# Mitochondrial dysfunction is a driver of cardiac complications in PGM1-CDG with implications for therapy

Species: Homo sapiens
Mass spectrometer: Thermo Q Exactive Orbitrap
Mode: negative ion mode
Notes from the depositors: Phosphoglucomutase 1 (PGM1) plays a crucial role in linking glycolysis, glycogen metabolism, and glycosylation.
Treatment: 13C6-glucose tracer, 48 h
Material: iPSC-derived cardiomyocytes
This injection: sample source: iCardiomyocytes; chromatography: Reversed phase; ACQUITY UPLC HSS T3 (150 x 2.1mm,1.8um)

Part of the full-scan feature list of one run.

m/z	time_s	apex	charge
212.071	2043	4.4e5	-
115.921	2044	1.7e7	-
650.421	2044	5.8e5	-
141.017	2044	1.5e7	-
212.081	2045	4.7e5	-
578.491	2046	5.6e6	-
594.486	2046	1.3e6	-
115.921	2047	1.7e7	-
87.009	2047	2.2e6	1
158.119	2047	6.2e6	-
579.495	2048	2.0e6	1
595.490	2048	5.2e5	-
75.009	2049	9.3e5	-
212.070	2053	4.9e5	-
169.018	2057	9.1e5	-
145.014	2057	8.6e5	-
87.045	2057	1.5e7	-
234.976	2057	1.9e6	-
96.960	2057	1.3e6	-
75.009	2060	9.7e5	-
214.181	2061	1.2e6	1
87.045	2062	1.4e7	-
223.020	2062	4.6e6	-
236.971	2063	8.2e5	-
308.148	2064	8.4e5	-
96.970	2064	7.3e5	-
209.004	2068	1.7e6	-
316.978	2068	6.5e5	-
155.002	2069	9.9e5	-
169.012	2069	9.0e5	-
134.047	2069	7.2e5	-
240.122	2069	5.9e5	-
130.944	2069	1.1e7	-
116.929	2069	6.7e6	-
113.022	2069	6.0e6	1
181.010	2069	4.4e6	-
99.007	2069	1.8e6	-
185.043	2069	1.1e6	-
176.976	2069	5.0e5	-
178.973	2069	4.9e5	-
145.062	2069	4.6e5	-
218.986	2070	7.4e5	-
166.994	2071	6.9e5	-
204.971	2072	1.0e6	-
157.012	2072	8.1e5	-
249.033	2072	6.4e5	-
171.028	2072	6.3e5	-
195.025	2072	5.9e5	-
127.001	2073	1.1e7	-
235.018	2073	1.5e6	-
275.010	2073	6.1e5	-
112.986	2073	9.0e5	-
169.048	2074	4.5e6	-
246.981	2074	1.5e6	1
221.002	2074	6.7e5	-
209.004	2075	3.3e6	1
277.028	2075	2.5e6	1
303.005	2075	2.0e6	1
251.051	2075	1.9e6	1
248.997	2075	1.7e6	1
317.020	2075	1.3e6	1
385.008	2075	8.9e5	-
288.989	2075	6.3e5	-
291.044	2075	5.8e5	-
116.973	2075	5.3e5	-
328.984	2075	5.2e5	-
264.016	2075	4.9e5	1
361.010	2075	4.7e5	-
127.001	2075	1.1e7	-
443.014	2075	6.8e5	-
155.033	2075	5.2e5	-
330.999	2076	1.9e6	1
501.020	2076	6.5e5	1
373.047	2076	4.9e5	-
276.992	2076	4.8e5	-
263.012	2077	7.8e6	-
345.015	2077	7.2e6	1
359.031	2077	1.0e6	1
413.003	2077	9.8e5	1
471.009	2077	5.3e5	1
665.026	2077	5.3e5	1
427.019	2077	3.3e6	1
333.054	2077	1.2e6	1
509.023	2077	1.0e6	1
415.057	2077	9.6e5	-
583.023	2077	8.0e5	1
403.021	2077	7.4e5	1
553.012	2077	5.9e5	-
497.061	2077	5.9e5	-
441.035	2077	4.6e5	-
87.045	2078	1.1e7	-
485.025	2078	1.9e6	1
567.028	2078	1.6e6	1
649.031	2078	8.9e5	1
358.994	2078	4.8e5	-
127.997	2080	5.5e5	-
291.007	2081	5.5e6	1
387.026	2081	1.7e7	1
469.030	2081	9.1e6	1
373.010	2081	3.7e6	1
551.033	2081	3.6e6	1
455.014	2081	1.9e6	-
633.036	2081	1.7e6	1
715.038	2081	1.1e6	1
537.018	2081	1.0e6	1
619.021	2081	6.4e5	1
731.033	2081	6.3e5	-
797.040	2081	4.8e5	-
87.045	2085	1.1e7	-
130.944	2087	9.5e6	-
141.020	2088	1.0e6	-
119.035	2088	3.2e6	-
320.997	2094	4.7e5	-
115.921	2095	1.6e7	-
87.045	2095	8.2e6	-
235.974	2095	2.9e6	-
130.944	2095	7.8e6	-
447.035	2099	6.4e5	1
365.031	2100	1.2e6	1
481.983	2100	5.0e5	-
299.006	2101	1.0e6	-
398.982	2101	5.5e5	1
115.921	2101	1.5e7	-
201.026	2101	1.1e7	1
283.028	2101	3.0e6	1
119.035	2101	3.0e6	-
156.991	2101	1.5e6	-
187.010	2101	8.8e5	1
202.027	2102	1.5e6	-
115.921	2102	1.4e7	-
130.944	2103	6.1e6	-
399.980	2104	7.1e5	-
115.921	2105	1.1e7	-
381.009	2107	5.5e5	-
345.996	2107	5.3e5	-
314.978	2112	1.8e6	-
235.999	2113	2.0e6	1
303.986	2114	5.7e5	-
261.998	2114	4.9e5	-
207.968	2114	2.6e6	-
202.988	2114	1.4e6	-
230.980	2114	1.2e6	-
231.979	2114	8.6e5	1
263.994	2115	7.1e6	1
249.978	2115	5.2e6	-
221.983	2115	4.4e6	1
299.006	2115	2.2e6	1
201.958	2115	5.9e5	-
189.980	2115	5.8e5	-
103.920	2115	4.5e5	-
291.989	2116	1.6e6	1
390.964	2116	4.9e5	-
235.963	2121	7.3e5	-
116.929	2123	3.7e6	-
119.035	2123	3.3e6	-
235.978	2123	1.2e6	-
218.960	2123	1.1e6	1
392.965	2123	4.7e5	-
393.963	2123	7.2e5	-
87.045	2127	5.6e6	-
158.939	2128	5.6e6	-
159.939	2128	6.3e5	1
119.035	2128	3.0e6	-
87.045	2131	5.9e6	-
115.921	2141	1.1e7	-
236.971	2141	8.0e6	-
87.045	2141	5.2e6	-
115.921	2142	1.0e7	-
116.929	2142	4.6e6	-
119.035	2142	2.6e6	-
87.045	2146	4.8e6	-
130.944	2147	4.5e6	-
119.035	2147	2.9e6	-
115.921	2147	1.1e7	-
87.045	2151	4.5e6	-
115.921	2154	1.0e7	-
87.045	2154	4.8e6	-
116.929	2155	4.8e6	-
115.921	2156	1.0e7	-
119.035	2158	2.7e6	-
87.045	2159	4.5e6	-
116.929	2162	5.1e6	-
115.921	2163	9.3e6	-
87.045	2163	4.2e6	-
130.944	2164	4.3e6	-
119.035	2164	2.8e6	-
221.958	2164	2.0e6	-
87.045	2169	4.5e6	-
119.035	2169	2.8e6	-
236.971	2170	8.4e6	-
119.035	2172	2.7e6	-
235.978	2173	7.8e5	-
130.944	2175	4.0e6	-
116.929	2175	5.9e6	-
116.929	2176	5.4e6	-
235.978	2178	1.1e6	-
116.929	2179	5.6e6	-
236.971	2183	7.6e6	-
141.017	2185	1.5e7	-
235.978	2186	6.3e5	-
